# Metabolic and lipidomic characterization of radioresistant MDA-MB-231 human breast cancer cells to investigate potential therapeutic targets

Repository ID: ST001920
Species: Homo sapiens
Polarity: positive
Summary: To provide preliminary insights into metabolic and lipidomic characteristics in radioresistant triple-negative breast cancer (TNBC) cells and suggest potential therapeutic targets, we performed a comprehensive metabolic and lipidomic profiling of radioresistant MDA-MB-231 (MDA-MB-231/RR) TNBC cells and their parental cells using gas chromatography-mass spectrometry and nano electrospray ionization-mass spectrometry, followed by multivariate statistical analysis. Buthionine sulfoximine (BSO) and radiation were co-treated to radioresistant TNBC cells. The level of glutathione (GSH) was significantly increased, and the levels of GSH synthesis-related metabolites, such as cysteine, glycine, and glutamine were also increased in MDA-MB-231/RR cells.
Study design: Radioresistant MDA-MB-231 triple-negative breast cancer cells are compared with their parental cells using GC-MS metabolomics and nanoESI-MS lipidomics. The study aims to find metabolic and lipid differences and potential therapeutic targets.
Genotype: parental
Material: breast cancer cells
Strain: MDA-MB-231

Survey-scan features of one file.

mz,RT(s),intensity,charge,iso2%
832.5,96,2.6e4,-,-
799.3,96,2.1e4,-,-
1037.9,96,2.0e4,-,-
985.9,96,1.8e4,-,-
610.9,96,3.2e4,-,-
809.0,96,2.5e4,-,-
671.3,96,1.8e4,-,-
816.7,96,2.7e4,-,-
790.9,96,1.6e4,-,-
766.4,96,1.7e4,-,-
671.0,96,1.7e4,-,-
687.8,96,1.7e4,-,-
633.1,96,2.2e4,-,-
822.7,96,1.9e4,-,-
1042.4,96,1.9e4,-,-
895.0,96,1.7e4,-,-
1038.2,96,2.4e4,-,-
834.1,96,2.2e4,-,-
744.5,96,2.1e4,-,-
677.1,96,2.1e4,-,-
563.8,96,1.8e4,-,-
598.6,96,1.8e4,1,-
730.6,96,1.8e4,-,-
668.4,96,1.8e4,-,-
1130.5,96,1.6e4,-,-
758.1,96,3.4e4,-,-
782.7,96,3.1e4,-,-
985.3,96,2.5e4,-,-
576.7,96,2.4e4,-,-
832.2,96,2.2e4,-,-
747.5,96,2.1e4,-,-
794.5,96,2.0e4,-,-
1033.9,96,2.0e4,-,-
832.6,96,2.0e4,-,-
690.5,96,1.8e4,-,-
702.6,96,1.7e4,-,-
687.8,96,1.7e4,-,-
814.3,96,1.6e4,-,-
817.5,96,2.8e4,-,-
985.0,96,2.2e4,-,-
735.6,96,2.1e4,-,-
783.2,96,2.1e4,-,-
825.9,96,2.0e4,-,-
590.4,96,1.7e4,-,-
1033.3,96,1.6e4,-,-
772.7,97,2.2e4,-,-
676.1,97,1.9e4,-,-
797.9,97,1.8e4,-,-
688.2,97,1.8e4,-,-
754.4,97,1.8e4,-,-
820.4,97,2.9e4,-,-
721.6,97,2.8e4,-,-
507.3,97,2.6e4,-,-
704.3,97,2.4e4,-,-
611.5,97,2.3e4,-,-
537.2,97,2.1e4,-,-
750.4,97,2.0e4,-,-
627.5,97,1.7e4,-,-
824.1,97,1.7e4,-,-
641.2,97,1.7e4,-,-
1036.2,97,2.4e4,-,-
795.4,97,1.9e4,-,-
576.0,97,1.8e4,-,-
580.2,97,1.7e4,-,-
748.5,97,2.8e4,-,-
707.5,97,2.4e4,-,-
897.2,97,2.1e4,-,-
1169.5,97,2.0e4,-,-
641.1,97,1.8e4,-,-
504.7,97,1.7e4,-,-
1014.9,97,1.7e4,-,-
832.3,97,2.3e4,-,-
687.2,97,1.9e4,-,-
590.8,97,1.8e4,-,-
773.3,97,1.6e4,-,-
921.4,97,1.6e4,-,-
824.9,97,2.2e4,-,-
769.4,97,1.9e4,-,-
1072.0,97,1.9e4,1,-
579.8,97,1.9e4,-,-
565.1,97,1.8e4,-,-
799.4,97,2.1e4,-,-
719.9,97,2.1e4,-,-
770.5,97,1.9e4,-,-
1035.1,97,1.9e4,-,-
1020.9,97,1.6e4,-,-
790.9,97,2.0e4,-,-
824.8,97,2.0e4,-,-
631.1,97,1.9e4,-,-
1038.9,97,1.7e4,-,-
766.5,97,1.7e4,-,-
706.5,98,2.8e4,-,-
684.3,98,2.1e4,-,-
686.8,98,1.9e4,-,-
704.7,98,1.9e4,-,-
1056.9,98,1.7e4,-,-
684.8,98,1.7e4,-,-
818.1,98,3.1e4,-,-
896.3,98,2.4e4,-,-
835.3,98,2.4e4,1,-
821.4,98,2.3e4,-,-
628.1,98,2.1e4,-,-
797.4,98,2.1e4,-,-
984.6,98,2.0e4,-,-
735.5,98,2.0e4,-,-
598.9,98,1.8e4,-,-
627.0,98,2.3e4,-,-
1068.9,98,2.1e4,-,-
1037.4,98,2.0e4,-,-
811.8,98,1.9e4,-,-
811.6,98,1.9e4,-,-
763.6,98,1.7e4,-,-
775.7,98,1.7e4,-,-
746.7,98,3.5e4,-,-
817.0,98,2.5e4,-,-
813.7,98,2.5e4,-,-
1037.0,98,2.4e4,-,-
782.2,98,2.3e4,-,-
1034.8,98,2.0e4,-,-
773.8,98,1.7e4,-,-
1009.3,98,3.5e4,-,-
799.9,98,2.3e4,-,-
592.7,98,2.0e4,-,-
1039.3,98,1.8e4,-,-
613.1,98,1.7e4,-,-
672.5,98,1.7e4,-,-
785.8,98,3.4e4,-,-
508.6,98,2.6e4,-,-
608.7,98,2.5e4,-,-
600.9,98,2.0e4,-,-
686.1,98,2.2e4,-,-
984.9,98,2.0e4,-,-
522.6,98,2.0e4,-,-
768.3,98,1.9e4,-,-
718.0,98,1.7e4,-,-
821.2,98,2.5e4,1,-
680.1,98,1.9e4,-,-
776.1,98,1.8e4,-,-
600.6,98,1.7e4,-,-
687.9,98,1.7e4,-,-
704.5,99,2.9e4,1,-
610.2,99,2.9e4,-,-
594.0,99,2.6e4,-,-
703.5,99,2.5e4,-,-
810.5,99,2.5e4,-,-
795.6,99,2.2e4,-,-
578.6,99,3.4e4,-,-
768.5,99,3.1e4,-,-
576.3,99,2.5e4,-,-
564.0,99,2.4e4,-,-
806.1,99,2.3e4,-,-
611.9,99,2.2e4,-,-
731.5,99,2.0e4,-,-
720.1,99,3.3e4,-,-
532.7,99,1.8e4,-,-
843.5,99,1.7e4,1,-
808.6,99,2.9e4,1,-
796.6,99,2.3e4,-,-
608.4,99,2.1e4,-,-
791.6,99,1.8e4,-,-
706.2,99,1.7e4,-,-
895.8,99,3.3e4,-,-
1033.1,99,2.4e4,-,-
675.5,99,2.3e4,-,-
1038.5,99,2.2e4,1,-
719.6,99,2.1e4,-,-
1041.4,99,1.9e4,-,-
825.7,99,1.7e4,-,-
600.0,99,1.7e4,-,-
537.3,99,1.7e4,-,-
1168.5,99,2.3e4,-,-
811.0,99,2.3e4,-,-
810.1,99,2.0e4,-,-
782.3,99,2.0e4,-,-
690.3,99,1.7e4,-,-
780.6,99,1.7e4,-,-
820.4,99,3.1e4,-,-
718.5,99,2.7e4,-,-
579.7,99,2.5e4,-,-
832.4,99,2.4e4,-,-
809.4,99,2.0e4,-,-
797.6,99,1.9e4,-,-
1085.4,99,1.9e4,-,-
844.0,99,1.7e4,1,-
578.1,99,2.7e4,-,-
579.2,99,2.6e4,-,-
790.3,99,2.6e4,-,-
815.2,99,2.4e4,-,-
1086.9,99,1.8e4,-,-
822.2,100,2.1e4,1,-
732.0,100,2.0e4,-,-
1072.7,100,1.7e4,-,-
748.2,100,1.7e4,-,-
614.1,100,1.6e4,-,-
817.0,100,2.8e4,-,-
703.8,100,2.6e4,-,-
834.4,100,2.4e4,-,-
843.3,100,2.4e4,-,-
1070.0,100,1.7e4,-,-
774.3,100,3.2e4,-,-
590.9,100,2.3e4,-,-
735.5,100,2.0e4,-,-
1034.1,100,1.9e4,1,-
794.5,100,1.8e4,-,-
842.8,100,1.7e4,-,-
781.5,100,1.7e4,-,-
610.8,100,3.1e4,-,-
795.6,100,2.1e4,-,-
772.5,100,2.0e4,-,-
679.8,100,1.9e4,-,-
1015.6,100,1.8e4,-,-
836.2,100,1.8e4,-,-
808.5,100,3.2e4,-,-
895.7,100,3.1e4,-,-
833.8,100,2.1e4,-,-
582.8,100,1.6e4,-,-
774.7,100,2.1e4,-,-
822.6,100,2.0e4,-,-
685.9,100,1.9e4,-,-
745.5,100,1.9e4,-,-
504.7,100,1.8e4,-,-
625.5,100,1.8e4,-,-
1053.7,100,1.7e4,1,-
611.1,100,3.4e4,-,-
585.1,100,2.5e4,-,-
704.5,100,2.4e4,-,-
812.5,100,2.0e4,-,-
985.6,100,2.0e4,-,-
721.0,100,1.9e4,1,-
780.5,100,1.8e4,-,-
747.1,100,2.0e4,-,-
716.4,100,1.8e4,-,-
776.7,100,1.7e4,-,-
1167.7,100,1.6e4,1,-
746.2,100,2.1e4,-,-
685.2,100,2.1e4,-,-
813.4,100,2.0e4,-,-
1042.0,100,2.0e4,-,-
897.2,100,1.9e4,-,-
533.2,100,1.6e4,-,-
815.4,101,2.6e4,-,-
784.1,101,2.4e4,-,-
1039.8,101,2.3e4,-,-
704.1,101,2.2e4,-,-
833.7,101,2.0e4,-,-
580.1,101,1.9e4,-,-
795.0,101,1.8e4,-,-
607.1,101,1.8e4,-,-
1040.0,101,1.7e4,-,-
576.6,101,2.8e4,-,-
532.4,101,2.7e4,-,-
706.5,101,2.7e4,-,-
705.1,101,1.8e4,-,-
685.5,101,1.8e4,-,-
1072.1,101,1.6e4,-,-
789.5,101,3.5e4,-,-
1083.3,101,2.4e4,-,-
796.3,101,2.3e4,-,-
910.6,101,2.0e4,1,-
986.6,101,1.9e4,-,-
1086.1,101,1.8e4,-,-
806.2,101,1.6e4,-,-
1044.4,101,1.6e4,-,-
718.7,101,2.2e4,-,-
1168.0,101,2.0e4,1,-
614.4,101,1.7e4,-,-
607.5,101,1.6e4,-,-
591.4,101,1.6e4,-,-
564.4,101,2.8e4,-,-
794.5,101,2.4e4,-,-
595.9,101,2.4e4,1,-
810.5,101,2.3e4,-,-
783.6,101,2.2e4,-,-
1026.8,101,1.9e4,1,-
815.1,101,2.3e4,-,-
748.5,101,2.1e4,-,-
706.2,101,1.8e4,-,-
1033.6,101,1.7e4,-,-
1056.5,101,1.7e4,-,-
578.3,101,2.8e4,-,-
721.3,101,2.5e4,-,-
776.4,101,2.0e4,-,-
615.1,101,1.6e4,-,-
785.6,102,3.4e4,-,-
508.6,102,2.9e4,-,-
795.6,102,2.1e4,-,-
707.6,102,1.7e4,-,-
1031.2,102,1.6e4,-,-
944.0,102,2.0e4,-,-
806.5,102,1.9e4,-,-
770.6,102,1.9e4,1,-
537.1,102,1.9e4,-,-
836.2,102,1.7e4,-,-
642.0,102,2.0e4,-,-
626.1,102,1.9e4,-,-
811.2,102,1.6e4,-,-
832.7,102,2.5e4,-,-
1071.9,102,2.1e4,-,-
752.4,102,1.9e4,-,-
895.6,102,3.2e4,-,-
732.2,102,3.0e4,-,-
816.8,102,2.9e4,-,-
796.5,102,2.8e4,-,-
768.7,102,2.6e4,-,-
841.8,102,1.7e4,-,-
625.1,102,1.7e4,-,-
810.5,102,2.8e4,-,-
824.7,102,2.6e4,-,-
792.2,102,2.2e4,-,-
694.0,102,1.6e4,-,-
532.4,102,2.6e4,-,-
577.1,102,2.1e4,-,-
627.6,102,2.1e4,-,-
791.3,102,1.9e4,-,-
610.4,102,3.2e4,-,-
609.3,102,2.5e4,-,-
607.7,102,2.0e4,-,-
640.1,102,1.8e4,-,-
894.5,102,1.7e4,-,-
734.2,103,2.6e4,-,-
1033.4,103,1.9e4,-,-
677.2,103,1.8e4,-,-
775.0,103,2.3e4,-,-
1038.7,103,1.8e4,-,-
842.3,103,1.8e4,-,-
671.4,103,1.7e4,-,-
763.0,103,1.6e4,-,-
782.1,103,1.6e4,-,-
1169.2,103,2.3e4,-,-
1039.2,103,2.2e4,-,-
609.5,103,1.9e4,-,-
719.5,103,1.8e4,-,-
538.3,103,1.7e4,-,-
744.3,103,1.6e4,-,-
718.5,103,3.3e4,1,-
611.4,103,3.1e4,-,-
822.8,103,2.3e4,-,-
1036.1,103,2.3e4,-,-
703.6,103,2.0e4,-,-
615.3,103,2.0e4,-,-
945.0,103,1.9e4,-,-
625.1,103,1.9e4,-,-
1015.2,103,1.7e4,-,-
720.7,103,3.0e4,-,-
703.5,103,2.5e4,-,-
747.4,103,2.1e4,-,-
730.4,103,2.1e4,-,-
684.0,103,2.1e4,-,-
744.5,103,2.0e4,-,-
598.7,103,1.9e4,-,-
586.2,103,1.9e4,-,-
480.6,103,1.7e4,-,-
1060.5,103,1.7e4,1,-
564.3,103,2.8e4,-,-
531.9,103,2.4e4,1,-
684.4,103,2.1e4,1,-
1041.5,103,1.8e4,-,-
944.1,103,1.7e4,-,-
623.8,103,1.6e4,-,-
563.8,103,3.0e4,-,-
595.4,103,2.8e4,-,-
592.7,103,2.6e4,-,-
957.5,103,2.5e4,-,-
595.9,103,2.4e4,-,-
1037.9,103,2.4e4,-,-
627.2,103,2.2e4,-,-
775.6,103,1.7e4,-,-
822.3,103,2.2e4,-,-
986.3,103,2.1e4,-,-
768.1,103,1.7e4,-,-
1039.6,103,1.7e4,-,-
735.5,104,2.3e4,-,-
718.2,104,2.3e4,-,-
595.6,104,2.2e4,-,-
770.5,104,2.1e4,-,-
796.1,104,2.0e4,-,-
523.1,104,1.8e4,-,-
842.8,104,1.6e4,-,-
1072.8,104,1.6e4,-,-
808.7,104,2.9e4,-,-
834.7,104,2.8e4,-,-
1014.4,104,2.4e4,-,-
812.6,104,2.2e4,-,-
591.1,104,1.9e4,-,-
706.3,104,1.8e4,-,-
627.8,104,1.7e4,-,-
593.0,104,2.6e4,-,-
834.1,104,2.3e4,-,-
721.6,104,2.0e4,-,-
580.4,104,1.9e4,-,-
522.8,104,1.8e4,-,-
808.9,104,1.8e4,-,-
831.7,104,1.7e4,-,-
616.1,104,1.7e4,-,-
685.0,104,2.2e4,-,-
522.5,104,2.1e4,-,-
617.0,104,1.8e4,-,-
1043.2,104,1.7e4,1,-
798.5,104,2.4e4,-,-
792.6,104,1.8e4,1,-
